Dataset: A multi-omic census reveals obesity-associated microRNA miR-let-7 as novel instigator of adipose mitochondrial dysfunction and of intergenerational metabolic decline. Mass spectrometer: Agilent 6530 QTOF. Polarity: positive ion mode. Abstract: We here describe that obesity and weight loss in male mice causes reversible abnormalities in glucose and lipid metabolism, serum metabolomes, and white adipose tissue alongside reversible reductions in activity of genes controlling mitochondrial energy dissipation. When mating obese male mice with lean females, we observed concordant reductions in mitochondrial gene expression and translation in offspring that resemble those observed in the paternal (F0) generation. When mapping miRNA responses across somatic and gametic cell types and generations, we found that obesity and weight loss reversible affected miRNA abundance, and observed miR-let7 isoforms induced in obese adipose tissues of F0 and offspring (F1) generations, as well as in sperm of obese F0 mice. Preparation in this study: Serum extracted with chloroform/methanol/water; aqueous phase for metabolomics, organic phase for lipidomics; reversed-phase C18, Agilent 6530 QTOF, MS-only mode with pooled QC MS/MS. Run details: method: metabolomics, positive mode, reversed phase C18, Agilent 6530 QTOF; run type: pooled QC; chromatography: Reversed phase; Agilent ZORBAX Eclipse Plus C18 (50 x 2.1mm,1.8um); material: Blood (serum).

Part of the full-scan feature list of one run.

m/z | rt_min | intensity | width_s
593.242 | 6.29 | 6.8e2 | 7
475.285 | 6.29 | 5.8e2 | 4
152.022 | 6.31 | 6.1e2 | 6
457.272 | 6.31 | 2.4e3 | 16
304.175 | 6.31 | 2.1e3 | 4
100.156 | 6.31 | 2.0e3 | 21
333.200 | 6.31 | 1.3e3 | 5
287.153 | 6.31 | 9.0e2 | 4
172.169 | 6.32 | 2.8e3 | 2
226.954 | 6.32 | 8.3e2 | 4
172.095 | 6.32 | 1.2e3 | 4
527.226 | 6.32 | 8.0e2 | 6
485.191 | 6.33 | 9.4e2 | 8
424.234 | 6.34 | 2.6e3 | 5
145.076 | 6.34 | 1.8e3 | 8
159.023 | 6.34 | 8.7e2 | 5
307.187 | 6.34 | 7.3e2 | 2
251.129 | 6.34 | 2.8e3 | 2
191.071 | 6.34 | 2.2e3 | 2
327.215 | 6.34 | 1.5e3 | 1
305.202 | 6.34 | 1.4e3 | 6
333.204 | 6.34 | 1.2e3 | 2
458.278 | 6.34 | 7.9e2 | 3
264.271 | 6.35 | 1.9e3 | 2
307.096 | 6.35 | 1.2e3 | 5
431.206 | 6.35 | 1.1e3 | 2
422.324 | 6.35 | 8.2e2 | 4
144.035 | 6.35 | 6.6e2 | 2
158.963 | 6.35 | 1.4e3 | 19
264.266 | 6.35 | 1.4e3 | 3
369.218 | 6.35 | 1.3e3 | 3
71.085 | 6.35 | 7.1e2 | 10
304.300 | 6.35 | 6.4e2 | 5
102.086 | 6.35 | 6.3e2 | 3
418.281 | 6.36 | 1.7e3 | 3
151.107 | 6.36 | 8.5e2 | 4
288.182 | 6.36 | 7.4e2 | 2
325.193 | 6.36 | 5.8e2 | 5
295.222 | 6.36 | 6.4e2 | 7
222.185 | 6.37 | 2.8e3 | 2
182.980 | 6.37 | 1.8e3 | 1
409.233 | 6.37 | 1.0e3 | 2
483.218 | 6.37 | 9.0e2 | 2
329.002 | 6.37 | 7.8e2 | 2
487.166 | 6.37 | 2.7e3 | 6
259.129 | 6.37 | 7.7e2 | 1
295.213 | 6.37 | 7.4e2 | 3
65.018 | 6.37 | 6.9e2 | 5
376.241 | 6.37 | 6.1e2 | 4
137.131 | 6.38 | 2.2e3 | 4
156.041 | 6.38 | 1.2e3 | 9
81.070 | 6.38 | 1.2e3 | 4
257.302 | 6.38 | 1.0e3 | 5
570.416 | 6.38 | 7.7e2 | 5
501.177 | 6.38 | 7.5e2 | 4
182.187 | 6.38 | 6.1e2 | 2
80.947 | 6.38 | 5.8e2 | 27
227.198 | 6.39 | 2.9e3 | 4
452.201 | 6.39 | 1.5e3 | 3
355.251 | 6.39 | 9.3e2 | 6
471.175 | 6.39 | 7.0e2 | 5
307.185 | 6.39 | 6.7e2 | 6
332.330 | 6.42 | 2.3e3 | 6
351.208 | 6.42 | 1.4e3 | 7
493.242 | 6.42 | 1.3e3 | 7
482.368 | 6.42 | 1.2e3 | 5
794.500 | 6.42 | 8.6e2 | 5
438.340 | 6.43 | 1.0e3 | 6
490.292 | 6.43 | 1.0e3 | 2
422.329 | 6.43 | 6.9e2 | 5
273.168 | 6.43 | 6.6e2 | 5
107.966 | 6.44 | 7.1e2 | 21
64.102 | 6.44 | 6.2e2 | 9
173.080 | 6.46 | 1.1e3 | 7
411.243 | 6.46 | 7.1e2 | 9
716.126 | 6.46 | 6.2e2 | 6
380.253 | 6.46 | 9.2e2 | 8
511.100 | 6.47 | 1.6e3 | 2
263.080 | 6.47 | 1.5e3 | 4
473.138 | 6.47 | 1.5e3 | 9
147.074 | 6.47 | 1.4e3 | 14
178.123 | 6.47 | 1.3e3 | 3
616.460 | 6.47 | 1.0e3 | 3
748.425 | 6.47 | 7.4e2 | 5
147.983 | 6.47 | 1.3e3 | 11
182.969 | 6.47 | 8.4e2 | 7
353.222 | 6.48 | 1.0e3 | 9
407.214 | 6.48 | 8.8e2 | 6
338.239 | 6.48 | 8.2e2 | 2
239.151 | 6.48 | 6.9e2 | 4
337.229 | 6.49 | 1.6e3 | 11
324.360 | 6.49 | 1.2e3 | 3
178.121 | 6.49 | 1.2e3 | 3
229.272 | 6.49 | 5.9e2 | 14
335.217 | 6.49 | 1.7e3 | 14
512.338 | 6.49 | 1.5e3 | 3
518.321 | 6.49 | 9.5e2 | 4
215.128 | 6.49 | 9.1e2 | 4
293.177 | 6.51 | 2.4e3 | 5
521.260 | 6.51 | 1.6e3 | 4
267.164 | 6.51 | 1.3e3 | 5
332.210 | 6.51 | 8.7e2 | 6
123.116 | 6.51 | 7.1e2 | 4
186.980 | 6.51 | 6.8e2 | 16
271.161 | 6.51 | 6.7e2 | 6
145.077 | 6.52 | 2.6e3 | 3
423.209 | 6.52 | 2.0e3 | 3
300.214 | 6.52 | 1.4e3 | 4
523.239 | 6.52 | 1.0e3 | 6
528.377 | 6.52 | 8.4e2 | 4
304.297 | 6.52 | 7.8e2 | 6
358.366 | 6.52 | 7.6e2 | 5
509.269 | 6.52 | 6.8e2 | 5
283.190 | 6.53 | 2.4e3 | 4
507.260 | 6.53 | 1.7e3 | 6
195.171 | 6.53 | 1.3e3 | 3
554.276 | 6.53 | 1.1e3 | 3
449.149 | 6.53 | 1.0e3 | 4
391.281 | 6.53 | 7.5e2 | 4
486.429 | 6.53 | 6.1e2 | 4
559.228 | 6.53 | 2.0e3 | 2
351.212 | 6.53 | 1.5e3 | 7
393.244 | 6.53 | 1.1e3 | 3
309.209 | 6.53 | 9.6e2 | 3
349.201 | 6.53 | 8.1e2 | 7
487.173 | 6.54 | 2.1e3 | 3
340.360 | 6.54 | 2.0e3 | 5
472.171 | 6.54 | 9.5e2 | 2
298.348 | 6.54 | 8.8e2 | 3
349.189 | 6.54 | 8.8e2 | 2
449.243 | 6.54 | 7.6e2 | 3
226.953 | 6.54 | 7.5e2 | 9
223.991 | 6.54 | 1.5e3 | 5
243.137 | 6.54 | 1.4e3 | 5
132.103 | 6.54 | 7.9e2 | 2
369.236 | 6.54 | 6.8e2 | 3
509.282 | 6.54 | 6.5e2 | 6
522.263 | 6.54 | 5.8e2 | 4
395.257 | 6.55 | 1.7e3 | 12
309.137 | 6.55 | 1.5e3 | 7
333.204 | 6.55 | 1.3e3 | 7
332.325 | 6.55 | 9.6e2 | 3
434.334 | 6.55 | 8.5e2 | 6
104.959 | 6.55 | 6.3e2 | 2
399.202 | 6.55 | 1.1e3 | 2
319.219 | 6.55 | 9.5e2 | 14
182.964 | 6.55 | 8.5e2 | 5
760.577 | 6.55 | 8.0e2 | 4
352.342 | 6.55 | 8.0e2 | 3
113.061 | 6.55 | 6.8e2 | 7
766.529 | 6.55 | 6.2e2 | 3
281.247 | 6.55 | 6.0e2 | 5
352.219 | 6.55 | 5.8e2 | 16
178.124 | 6.56 | 1.3e3 | 3
195.126 | 6.56 | 1.3e3 | 9
411.254 | 6.56 | 1.0e3 | 3
417.296 | 6.56 | 9.8e2 | 5
427.242 | 6.56 | 8.0e2 | 3
420.531 | 6.56 | 5.8e2 | 3
331.223 | 6.56 | 1.7e3 | 5
182.191 | 6.56 | 8.8e2 | 8
459.263 | 6.56 | 8.1e2 | 2
215.136 | 6.56 | 7.4e2 | 4
393.240 | 6.57 | 1.4e3 | 2
143.961 | 6.57 | 7.7e2 | 3
900.443 | 6.57 | 5.8e2 | 7
360.353 | 6.57 | 2.7e3 | 2
852.534 | 6.57 | 1.0e3 | 5
423.228 | 6.57 | 8.5e2 | 5
347.193 | 6.58 | 5.8e2 | 2
288.251 | 6.59 | 1.6e3 | 2
135.116 | 6.59 | 1.4e3 | 3
332.218 | 6.59 | 1.2e3 | 5
153.126 | 6.59 | 1.0e3 | 3
298.345 | 6.59 | 8.7e2 | 7
324.271 | 6.59 | 8.4e2 | 2
614.448 | 6.59 | 8.1e2 | 6
429.253 | 6.59 | 7.4e2 | 4
239.154 | 6.59 | 6.8e2 | 5
125.095 | 6.59 | 6.7e2 | 2
256.187 | 6.59 | 6.5e2 | 2
329.228 | 6.59 | 1.9e3 | 3
191.180 | 6.59 | 1.7e3 | 3
693.358 | 6.59 | 9.3e2 | 5
116.106 | 6.59 | 8.1e2 | 8
87.044 | 6.59 | 6.4e2 | 12
807.467 | 6.59 | 6.3e2 | 4
487.179 | 6.60 | 1.1e3 | 2
332.209 | 6.60 | 1.1e3 | 6
352.335 | 6.60 | 9.9e2 | 5
353.225 | 6.60 | 9.2e2 | 5
688.401 | 6.60 | 9.1e2 | 3
717.506 | 6.60 | 8.6e2 | 4
144.034 | 6.60 | 7.5e2 | 16
156.041 | 6.60 | 7.2e2 | 6
194.137 | 6.60 | 7.0e2 | 2
159.026 | 6.60 | 6.9e2 | 8
811.421 | 6.60 | 6.5e2 | 4
478.284 | 6.60 | 6.3e2 | 2
503.316 | 6.60 | 1.2e3 | 2
